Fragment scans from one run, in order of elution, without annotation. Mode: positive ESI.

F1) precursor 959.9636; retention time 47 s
Mz = { 959.9720, 957.9704, 958.0272, 230.9402, 357.9137, 454.8599, 566.9348, 396.8839, 481.8632, 693.9624, 548.6709, 470.9873, 816.8224, 502.9129 };
I = { 100, 31, 20, 13, 13, 11, 11, 10, 10, 10, 9, 9, 9, 8 };

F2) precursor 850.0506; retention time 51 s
Mz = { 808.0034, 850.0500, 675.9744, 808.9903, 235.9772, 216.9546, 359.9558, 655.9705, 242.9917, 693.9802, 695.9869, 523.9544 };
I = { 100, 42, 19, 15, 7, 6, 6, 5, 5, 4, 4, 4 };

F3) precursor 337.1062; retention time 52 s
Mz = { 337.1086, 335.2282, 311.1927, 333.1523, 291.0751, 335.2539, 319.2811, 165.0588, 251.9646, 321.2204 };
I = { 100, 10, 7, 6, 5, 5, 4, 4, 2, 1 };

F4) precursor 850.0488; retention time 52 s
Mz = { 808.0004, 850.0553, 809.0072, 675.9780, 543.9635, 317.9406, 431.9522, 236.9613, 227.9283, 245.9329, 695.9925, 299.9272 };
I = { 100, 28, 17, 11, 10, 10, 6, 6, 5, 5, 4, 4 };

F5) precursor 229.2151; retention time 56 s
Mz = { 204.9689, 93.0692, 186.9444, 192.1748, 226.0753, 183.1115 };
I = { 100, 82, 49, 40, 40, 38 };

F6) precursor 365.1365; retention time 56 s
Mz = { 305.1439, 317.1998, 339.2321, 168.9948, 358.1852, 342.1596, 349.2281, 324.1557 };
I = { 100, 49, 49, 42, 42, 39, 15, 14 };

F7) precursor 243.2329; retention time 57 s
Mz = { 243.2338, 165.0894, 97.0613, 95.0868, 183.1006, 198.0169, 135.1156, 207.1307, 218.9728 };
I = { 100, 40, 35, 32, 30, 27, 23, 19, 11 };

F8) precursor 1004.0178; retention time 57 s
Mz = { 943.9945, 945.0039, 557.1512, 371.0268, 944.9592, 1001.9715, 922.0482, 929.3810, 689.3176, 944.3340, 353.0956, 946.0021 };
I = { 100, 21, 7, 6, 5, 5, 5, 5, 5, 5, 5, 4 };

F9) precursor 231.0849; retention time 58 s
Mz = { 231.0855, 113.9619, 189.9561, 196.0147 };
I = { 100, 18, 11, 5 };

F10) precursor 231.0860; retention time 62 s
Mz = { 231.0856, 208.9164, 213.1081, 203.0238, 222.2341, 179.1035, 124.1281 };
I = { 100, 12, 11, 9, 6, 4, 3 };

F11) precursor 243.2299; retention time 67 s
Mz = { 243.2288, 103.0755, 202.9921, 101.0582, 95.0800, 198.1137, 157.1252, 219.0035, 227.0739, 165.1276, 225.2269, 184.1682, 153.1226, 201.1796 };
I = { 100, 33, 20, 19, 18, 18, 17, 16, 16, 16, 14, 14, 12, 12 };

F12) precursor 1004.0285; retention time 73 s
Mz = { 943.9844, 944.9780, 945.0092, 472.7170, 566.6008, 946.8140, 411.0801, 255.1671, 902.0161, 945.9750, 318.0040, 857.6498, 790.0096, 851.2863 };
I = { 100, 33, 30, 11, 10, 10, 10, 8, 8, 8, 6, 6, 6, 6 };

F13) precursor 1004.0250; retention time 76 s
Mz = { 943.9949, 944.9853, 83.0229, 791.6521, 944.7560, 493.3358, 537.3106, 982.9200, 789.9953, 884.8753, 759.5327, 453.9573, 775.6400 };
I = { 100, 25, 7, 7, 7, 5, 5, 5, 5, 4, 4, 4, 4 };

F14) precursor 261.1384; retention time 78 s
Mz = { 261.1398, 86.4270 };
I = { 100, 5 };

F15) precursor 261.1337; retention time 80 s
Mz = { 108.0744, 168.0719, 132.1031, 200.2038, 173.1169, 245.0652, 214.9252, 169.8002, 243.1272 };
I = { 100, 99, 87, 82, 66, 57, 38, 26, 19 };

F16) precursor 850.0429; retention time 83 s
Mz = { 808.0056, 850.0456, 809.0031, 675.9821, 543.9638, 451.9525, 245.9422, 471.9597, 694.0018, 563.9835, 359.9528, 340.9229, 695.9693 };
I = { 100, 39, 26, 17, 8, 7, 6, 6, 6, 5, 5, 4, 4 };

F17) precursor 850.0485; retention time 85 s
Mz = { 808.0030, 850.0497, 809.0062, 675.9827, 245.9360, 267.0149, 451.9449, 655.9885, 175.9885, 319.9367, 563.9755 };
I = { 100, 25, 13, 9, 6, 5, 5, 5, 5, 5, 4 };

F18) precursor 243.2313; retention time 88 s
Mz = { 111.0851, 117.0944, 215.2018, 201.1823, 229.1742, 225.1170, 199.0703 };
I = { 100, 70, 66, 65, 62, 30, 14 };

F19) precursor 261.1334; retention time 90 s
Mz = { 132.1073, 219.2132, 203.0536, 245.0657, 244.1096, 203.0008, 130.0490, 244.8039, 200.2074 };
I = { 100, 77, 59, 57, 46, 43, 35, 14, 12 };

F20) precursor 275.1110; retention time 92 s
Mz = { 275.1113, 213.1193, 234.0068, 241.2179, 167.1067, 211.9870, 215.0639, 259.1633, 259.2232 };
I = { 100, 25, 23, 21, 20, 18, 15, 13, 9 };

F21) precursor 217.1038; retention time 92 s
Mz = { 217.1020, 178.9800 };
I = { 100, 14 };

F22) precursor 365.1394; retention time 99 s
Mz = { 315.1950, 288.8141, 342.1722, 319.1541, 363.2589, 342.2417, 193.0386 };
I = { 100, 69, 66, 65, 62, 57, 53 };

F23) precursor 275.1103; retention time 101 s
Mz = { 275.1114, 234.1587, 217.1037, 273.2706, 257.2128 };
I = { 100, 12, 11, 4, 3 };

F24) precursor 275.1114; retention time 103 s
Mz = { 275.1086, 241.1389, 107.0680, 106.0247, 217.1094, 257.2469, 117.9911, 163.0222, 248.0027, 251.0306, 239.1175 };
I = { 100, 11, 10, 8, 7, 6, 5, 5, 5, 5, 4 };

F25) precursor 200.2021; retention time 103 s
Mz = { 200.2035, 103.0731, 165.0537, 145.1010 };
I = { 100, 23, 10, 6 };

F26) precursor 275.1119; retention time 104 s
Mz = { 275.1114, 259.2250, 193.0410, 233.9928, 213.0780, 258.2469, 217.1069, 201.1136 };
I = { 100, 8, 7, 7, 6, 4, 4, 2 };

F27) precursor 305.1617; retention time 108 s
Mz = { 305.1638, 93.0570, 275.1428, 107.0881, 125.0839, 223.1685, 182.0694, 196.0811, 241.0990, 266.2121, 287.2489, 303.0998 };
I = { 100, 22, 21, 19, 17, 16, 14, 14, 14, 11, 10, 7 };

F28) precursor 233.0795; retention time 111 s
Mz = { 233.0757, 217.1425, 215.1370, 205.8951, 135.0609, 175.0369, 215.0197 };
I = { 100, 22, 22, 20, 13, 12, 11 };

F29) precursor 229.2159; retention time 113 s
Mz = { 229.2188, 211.0924, 149.0576, 206.0374, 163.9643, 169.1196, 211.2001, 103.0740 };
I = { 100, 27, 22, 20, 16, 16, 5, 5 };

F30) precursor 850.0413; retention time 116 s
Mz = { 808.0001, 850.0455, 809.0026, 675.9785, 563.9778, 245.9373, 543.9536, 655.9692, 319.9331, 246.9155, 320.9180, 228.9125, 695.9852, 329.2070 };
I = { 100, 51, 32, 17, 12, 12, 10, 8, 8, 5, 5, 5, 5, 4 };

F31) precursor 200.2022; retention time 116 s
Mz = { 111.0811 };
I = { 100 };

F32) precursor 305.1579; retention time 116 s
Mz = { 305.1595, 228.1756, 102.0507, 263.0523, 283.0235, 108.0748, 289.1577, 303.1999, 231.0577, 99.0637, 303.1607 };
I = { 100, 14, 13, 13, 12, 11, 10, 10, 5, 4, 4 };

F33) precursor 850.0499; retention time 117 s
Mz = { 807.9988, 850.0422, 675.9782, 809.0010, 655.9542, 810.0157, 695.9971, 471.9591, 234.9689, 583.9661 };
I = { 100, 37, 15, 14, 7, 5, 5, 4, 4, 4 };

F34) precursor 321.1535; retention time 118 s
Mz = { 319.1382, 171.0943, 261.1039, 303.1490, 172.1036, 280.1791, 281.1802, 260.9758, 298.1089, 296.1920 };
I = { 100, 54, 29, 25, 22, 21, 18, 17, 15, 7 };

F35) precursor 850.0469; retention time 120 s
Mz = { 808.0049, 850.0373, 809.0049, 675.9725, 319.9301, 431.9417, 543.9554, 246.9211, 563.9836, 194.9795, 292.9346, 225.9265, 451.9519 };
I = { 100, 42, 23, 15, 9, 6, 5, 5, 5, 4, 4, 4, 4 };

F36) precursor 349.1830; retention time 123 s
Mz = { 349.1795, 307.1373, 323.0193, 291.1633, 303.1239, 303.1869, 221.0954, 221.1094, 290.1460, 248.2355, 309.1534, 169.0977 };
I = { 100, 11, 10, 9, 9, 8, 6, 6, 6, 4, 4, 2 };

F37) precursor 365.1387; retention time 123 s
Mz = { 363.1635, 305.1563, 177.0573, 361.2129, 99.0433, 347.1601, 315.1819, 306.2464, 321.1185 };
I = { 100, 73, 53, 50, 44, 44, 43, 39, 36 };

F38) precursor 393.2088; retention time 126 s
Mz = { 393.2128, 375.0421, 315.2056, 149.0305, 329.1875, 331.2363, 321.1232, 357.2400, 308.2053, 331.1901, 391.0963 };
I = { 100, 15, 14, 12, 10, 10, 9, 9, 7, 7, 5 };

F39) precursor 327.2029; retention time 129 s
Mz = { 327.2065, 311.1756, 311.2215, 312.1407, 311.1322, 309.2432, 281.1252, 229.1235, 265.1334, 133.0914, 283.1810, 285.2920, 143.0702, 266.1756 };
I = { 100, 38, 27, 22, 21, 20, 18, 17, 16, 16, 14, 13, 12, 11 };

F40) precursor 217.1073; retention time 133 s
Mz = { 217.1048, 183.1020, 201.1484, 181.1148, 113.9593, 173.0814, 111.0410 };
I = { 100, 20, 16, 13, 11, 11, 4 };

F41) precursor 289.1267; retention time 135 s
Mz = { 289.1276, 161.0521, 178.9988, 271.0683, 231.0640, 164.9234, 256.9340, 167.0746, 199.0932, 235.2510 };
I = { 100, 12, 10, 9, 8, 7, 7, 7, 5, 4 };

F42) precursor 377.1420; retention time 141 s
Mz = { 377.1408, 319.1360, 351.2292, 265.1227, 314.1358, 209.0776, 259.1964, 361.2193, 164.0825, 363.1805, 267.0620, 268.1306, 317.3021, 277.0918 };
I = { 100, 18, 14, 14, 13, 12, 12, 11, 10, 9, 8, 8, 7, 7 };

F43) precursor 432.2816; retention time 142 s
Mz = { 415.2437, 432.2852, 416.2649, 303.0919, 133.0833, 291.1042, 195.1308, 288.1009, 207.0609, 294.0392, 430.1869, 221.1379, 430.2213, 350.1864 };
I = { 100, 94, 71, 45, 35, 23, 20, 20, 19, 19, 18, 16, 16, 16 };

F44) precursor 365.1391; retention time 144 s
Mz = { 365.1404, 243.1037, 271.0526, 157.0565, 238.0488, 205.0789, 298.0658, 279.1043, 211.0625, 227.0323, 267.1650, 363.2451, 222.2123 };
I = { 100, 22, 18, 17, 16, 14, 14, 12, 11, 11, 11, 7, 4 };

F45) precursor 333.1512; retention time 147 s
Mz = { 333.1506, 149.0586, 110.0712, 293.0928, 316.1337, 297.1315, 311.1894, 149.1648, 271.0917, 289.1080, 257.0179 };
I = { 100, 26, 6, 5, 4, 4, 4, 4, 3, 3, 2 };

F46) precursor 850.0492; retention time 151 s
Mz = { 807.9985, 850.0472, 808.9930, 675.9705, 236.9544, 563.9649, 431.9379, 449.9613, 543.9622, 452.9351, 299.9274 };
I = { 100, 39, 14, 11, 7, 7, 5, 5, 5, 5, 4 };

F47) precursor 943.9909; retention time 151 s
Mz = { 944.0017, 483.1930, 549.1953, 259.1110, 755.4026, 424.1453, 484.2036, 649.0322, 189.0923, 255.1142, 663.2211, 940.9713, 364.1141, 916.3807 };
I = { 100, 19, 9, 7, 7, 7, 6, 6, 6, 5, 4, 4, 4, 4 };

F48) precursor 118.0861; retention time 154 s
Mz = { 118.0872, 102.8198 };
I = { 100, 4 };

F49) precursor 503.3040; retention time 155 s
Mz = { 503.3110, 177.1075, 89.0561, 459.2696, 87.0445, 265.1758, 133.0857, 163.0178, 283.1704, 402.1512, 437.2374, 397.2484, 327.2122, 311.1932 };
I = { 100, 29, 24, 19, 18, 17, 14, 14, 12, 12, 12, 11, 10, 10 };

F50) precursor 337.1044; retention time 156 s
Mz = { 337.1076, 335.1944, 335.1425, 255.1203, 164.0832, 163.0755, 331.2053, 302.2089, 187.0637, 179.0419, 319.0514, 292.1711, 312.9277, 303.1571 };
I = { 100, 12, 8, 7, 7, 6, 6, 5, 5, 5, 5, 5, 5, 4 };

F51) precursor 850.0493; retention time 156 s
Mz = { 808.0029, 850.0393, 675.9891, 809.0171, 299.9235, 359.9480, 431.9583, 317.9413, 808.9707, 543.9589, 366.0189, 166.0202, 451.9606, 635.9809 };
I = { 100, 41, 21, 16, 10, 6, 5, 5, 5, 5, 5, 5, 4, 4 };

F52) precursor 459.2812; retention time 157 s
Mz = { 177.1130, 178.1200, 133.0851, 415.2553, 239.1479, 335.1935, 117.0897, 371.2272, 195.1251, 195.0339, 443.2475, 192.0935, 171.1337, 263.1526 };
I = { 100, 62, 46, 32, 29, 26, 23, 22, 20, 19, 19, 18, 18, 18 };

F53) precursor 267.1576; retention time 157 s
Mz = { 267.1560, 249.1118, 204.0797, 170.0716, 167.0686, 249.1421, 143.1053, 233.2336, 125.0555, 251.1286, 250.1159, 189.0944, 249.2498 };
I = { 100, 37, 13, 11, 9, 7, 6, 6, 6, 5, 5, 5, 2 };

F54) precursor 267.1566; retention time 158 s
Mz = { 267.1534, 249.1136, 191.0296, 202.0580, 221.0928, 241.0324, 175.1497, 203.0721, 173.1151, 231.1261, 250.1078, 146.9056 };
I = { 100, 43, 14, 13, 12, 12, 10, 10, 10, 9, 9, 4 };

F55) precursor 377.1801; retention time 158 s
Mz = { 377.1812, 317.1724, 280.0778, 225.1210, 257.1108, 315.1837, 233.1102, 313.1487, 207.0875, 375.0334, 317.2506, 353.1815 };
I = { 100, 18, 15, 15, 12, 12, 12, 10, 9, 8, 7, 4 };

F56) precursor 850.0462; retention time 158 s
Mz = { 807.9984, 850.0499, 809.0052, 563.9824, 451.9543, 245.9410, 695.9780, 543.9723, 810.0380, 431.9453, 583.9949, 635.9636, 317.9447, 286.0003 };
I = { 100, 50, 17, 15, 12, 11, 8, 8, 8, 8, 7, 7, 6, 6 };

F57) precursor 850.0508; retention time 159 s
Mz = { 808.0022, 850.0421, 809.0019, 675.9796, 809.0407, 810.0145, 299.9226, 563.9764, 452.9400, 348.9860, 543.9583, 319.9313, 655.9788, 359.9532 };
I = { 100, 29, 17, 12, 10, 9, 8, 8, 7, 7, 6, 6, 6, 5 };

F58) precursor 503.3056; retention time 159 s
Mz = { 503.3104, 89.0610, 177.1135, 431.1763, 175.0982, 221.1199, 249.0544, 115.0708, 235.1194, 411.1977, 131.0614, 134.0927, 182.0538, 501.1974 };
I = { 100, 46, 43, 37, 27, 26, 23, 21, 20, 19, 18, 18, 16, 16 };

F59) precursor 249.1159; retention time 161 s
Mz = { 249.1160, 218.0983, 171.0835, 207.0556, 132.9803, 187.0721, 231.1191, 233.0718, 227.0164, 133.1050, 170.0801, 199.0712, 190.1047, 213.1264 };
I = { 100, 32, 30, 18, 14, 14, 14, 13, 13, 13, 12, 11, 10, 9 };

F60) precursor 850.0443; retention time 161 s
Mz = { 807.9993, 850.0516, 808.9926, 675.9887, 249.9025, 563.9717, 655.9794, 299.9273, 319.9371, 451.9646, 390.1320, 543.9670, 431.9496, 360.9628 };
I = { 100, 40, 16, 12, 8, 7, 7, 7, 6, 6, 5, 5, 5, 5 };

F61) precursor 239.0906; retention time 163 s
Mz = { 136.9526, 163.0736, 111.0876, 178.1026, 195.1256, 99.0384, 223.2040, 219.2067, 221.1535, 223.1306, 175.0675, 188.0285 };
I = { 100, 90, 63, 62, 62, 61, 47, 44, 38, 38, 36, 22 };

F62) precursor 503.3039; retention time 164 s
Mz = { 503.3110, 177.1085, 133.0850, 485.2887, 309.1931, 415.2509, 181.0535, 223.1479, 87.0405, 178.1174, 249.1017, 89.0613, 284.1799, 131.0716 };
I = { 100, 37, 33, 17, 16, 16, 13, 12, 12, 11, 11, 11, 11, 10 };

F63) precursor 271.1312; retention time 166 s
Mz = { 211.2041, 251.0799, 189.0432, 229.2147, 233.2375, 198.0446, 243.2343, 234.1613, 247.2330, 161.0670, 259.0827, 95.0815, 253.2161, 233.0687 };
I = { 100, 91, 86, 81, 65, 63, 55, 55, 48, 42, 42, 41, 35, 33 };

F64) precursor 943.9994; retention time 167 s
Mz = { 944.0001, 316.0905, 300.1563, 687.0912, 515.2028, 737.2961, 469.9780, 439.2354, 506.1354, 617.8918, 627.0056, 701.0138, 519.1585, 493.4670 };
I = { 100, 12, 9, 9, 9, 8, 7, 6, 6, 6, 5, 5, 5, 5 };

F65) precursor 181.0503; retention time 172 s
Mz = { 181.0482, 157.9758 };
I = { 100, 9 };

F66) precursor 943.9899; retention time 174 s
Mz = { 943.9924, 395.2097, 727.1572, 678.0048, 165.0592, 911.3554, 441.2337, 825.2736, 349.0655, 416.7755, 602.3147, 720.7778, 887.3030, 283.1569 };
I = { 100, 11, 11, 11, 10, 9, 9, 8, 7, 7, 7, 7, 7, 6 };

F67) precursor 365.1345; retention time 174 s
Mz = { 365.1361, 185.0859, 329.1770, 347.3232, 136.9778, 174.0574, 205.0894, 363.2007, 103.0426, 139.0417, 145.0988, 225.0716, 315.1894, 324.0822 };
I = { 100, 21, 21, 19, 18, 18, 18, 18, 16, 14, 14, 13, 13, 13 };

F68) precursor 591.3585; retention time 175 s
Mz = { 591.3653, 133.0869, 89.0602, 177.1115, 211.1019, 315.6574, 283.1759, 280.1588, 175.0921, 309.2006, 549.4005, 589.2721, 463.2720, 371.8329 };
I = { 100, 78, 37, 36, 20, 19, 18, 18, 17, 17, 16, 16, 16, 16 };

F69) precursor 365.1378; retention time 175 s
Mz = { 177.9929, 137.0585, 318.1626, 343.3657, 303.2370, 347.1344, 163.0745, 133.0629, 331.1837, 316.0844, 363.1808, 299.1295, 349.1606, 251.1325 };
I = { 100, 96, 91, 82, 72, 72, 69, 64, 60, 50, 47, 46, 41, 38 };

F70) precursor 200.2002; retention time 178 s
Mz = { 200.2040, 101.0618, 125.0989, 94.0698, 95.0815, 116.0070 };
I = { 100, 24, 21, 18, 14, 5 };

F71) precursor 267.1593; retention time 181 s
Mz = { 156.0945, 238.0697, 245.1158, 115.9567, 167.1025, 249.1401, 171.1365, 213.1881, 169.0812, 251.2279, 95.0856 };
I = { 100, 94, 94, 90, 87, 82, 81, 63, 40, 25, 24 };

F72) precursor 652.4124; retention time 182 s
Mz = { 652.4169, 133.0862, 635.3751, 181.0507, 397.2512, 435.2570, 338.1151, 274.1108, 395.1435, 153.0950, 279.1120, 650.3905, 134.0840, 385.7066 };
I = { 100, 31, 28, 19, 17, 16, 14, 13, 13, 13, 12, 12, 11, 11 };

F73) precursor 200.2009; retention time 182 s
Mz = { 200.2044, 110.0597, 126.0515, 183.0996, 139.1146 };
I = { 100, 28, 23, 15, 14 };

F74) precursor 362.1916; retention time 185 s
Mz = { 181.0838, 133.0867, 177.1181, 163.0743, 134.0885, 341.0382, 121.0622, 349.1730, 93.0326, 291.2013, 270.0819, 263.1049, 89.0585, 345.1569 };
I = { 100, 89, 80, 73, 64, 57, 55, 53, 52, 49, 48, 44, 43, 43 };

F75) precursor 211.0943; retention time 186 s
Mz = { 211.0938, 149.0585, 95.0860, 190.0015, 107.0681, 136.1243, 155.0086, 195.1264 };
I = { 100, 16, 8, 6, 6, 5, 4, 4 };

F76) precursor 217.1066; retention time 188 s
Mz = { 217.1038, 199.1360, 109.0974 };
I = { 100, 21, 20 };

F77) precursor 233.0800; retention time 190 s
Mz = { 233.0812, 216.1414, 217.1449, 125.0953, 133.0971 };
I = { 100, 18, 14, 12, 6 };

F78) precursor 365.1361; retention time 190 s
Mz = { 365.1388, 320.1427, 117.0890, 317.1954, 179.0613, 319.1965, 340.1837, 251.0228, 313.1691, 363.1689, 319.1087, 339.2204, 328.2162, 146.1063 };
I = { 100, 17, 14, 14, 13, 11, 11, 11, 11, 11, 10, 9, 9, 8 };

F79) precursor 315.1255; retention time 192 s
Mz = { 149.0605, 133.0569, 99.0407, 281.1810, 186.0773, 272.9617, 313.1862, 295.1387, 254.1402, 257.2589, 262.1910, 123.0792, 261.1245, 313.1625 };
I = { 100, 20, 19, 16, 16, 15, 15, 14, 13, 13, 13, 12, 12, 10 };

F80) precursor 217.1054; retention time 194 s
Mz = { 217.1066, 156.0860, 102.0903, 101.8749 };
I = { 100, 39, 26, 7 };

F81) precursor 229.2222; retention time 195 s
Mz = { 184.1720, 211.0979, 149.0571, 163.9398, 150.0612, 188.1152, 210.1493, 217.0755 };
I = { 100, 82, 54, 23, 14, 14, 10, 8 };

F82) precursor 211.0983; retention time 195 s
Mz = { 149.0587, 143.9959, 123.0504, 155.0362, 100.9671, 105.0304, 149.0315, 192.0753 };
I = { 100, 18, 11, 11, 10, 9, 7, 6 };

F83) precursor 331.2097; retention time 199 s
Mz = { 331.2095, 149.0567, 119.0485, 315.1177, 329.0391, 297.1932, 296.1889, 243.1477, 238.2243, 107.0646, 285.1135, 214.1851, 329.1368 };
I = { 100, 37, 9, 9, 6, 6, 6, 5, 5, 5, 5, 4, 2 };

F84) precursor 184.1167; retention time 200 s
Mz = { 184.1146, 159.9692, 156.1366, 179.1059, 162.0989, 157.1466, 160.0760, 95.0157, 113.9626, 178.9835, 161.8021 };
I = { 100, 44, 26, 25, 20, 15, 15, 10, 7, 5, 2 };

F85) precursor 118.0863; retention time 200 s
Mz = { 118.0851, 115.9606 };
I = { 100, 9 };

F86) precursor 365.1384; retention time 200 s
Mz = { 251.1204, 193.0823, 341.1701, 117.0909, 167.0744, 133.0845, 269.1345, 345.1788, 244.0714, 299.2005, 205.0342, 221.0735, 345.0362, 309.1620 };
I = { 100, 81, 74, 69, 64, 58, 58, 52, 50, 48, 46, 43, 38, 30 };

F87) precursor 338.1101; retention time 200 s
Mz = { 338.1140, 260.1833, 195.0972, 277.1031, 280.1703, 336.2188, 165.1257, 113.0592, 155.0755, 301.0215, 230.2149, 305.2079, 233.0730, 291.2616 };
I = { 100, 66, 49, 42, 39, 34, 33, 32, 30, 30, 28, 28, 27, 25 };

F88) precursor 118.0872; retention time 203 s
Mz = { 118.0871, 118.0525, 118.1277 };
I = { 100, 26, 13 };

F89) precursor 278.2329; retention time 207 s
Mz = { 278.2318, 238.1009, 187.1958, 97.0978, 217.1596, 179.0821, 243.1601, 201.1049, 202.1108, 162.1114, 211.0710, 261.2425, 186.1762 };
I = { 100, 20, 17, 17, 15, 14, 14, 11, 11, 9, 9, 9, 6 };

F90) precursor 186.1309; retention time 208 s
Mz = { 163.1152, 186.1321, 105.9327, 145.9553, 169.0918, 109.1059, 128.9469, 117.9766, 181.1203, 179.9767, 182.0884 };
I = { 100, 56, 19, 16, 15, 15, 15, 12, 8, 5, 5 };

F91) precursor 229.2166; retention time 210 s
Mz = { 229.2186, 89.0580, 85.1002, 141.0489, 149.0610, 191.1586, 195.0645 };
I = { 100, 48, 30, 20, 19, 19, 13 };

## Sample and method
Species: Homo sapiens
Acquired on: maXis
Preparation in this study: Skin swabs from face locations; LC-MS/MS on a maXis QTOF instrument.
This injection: treatment: Colgate facial cleanser; material: facial skin swab; time: day 14, 24 hours after use
Project: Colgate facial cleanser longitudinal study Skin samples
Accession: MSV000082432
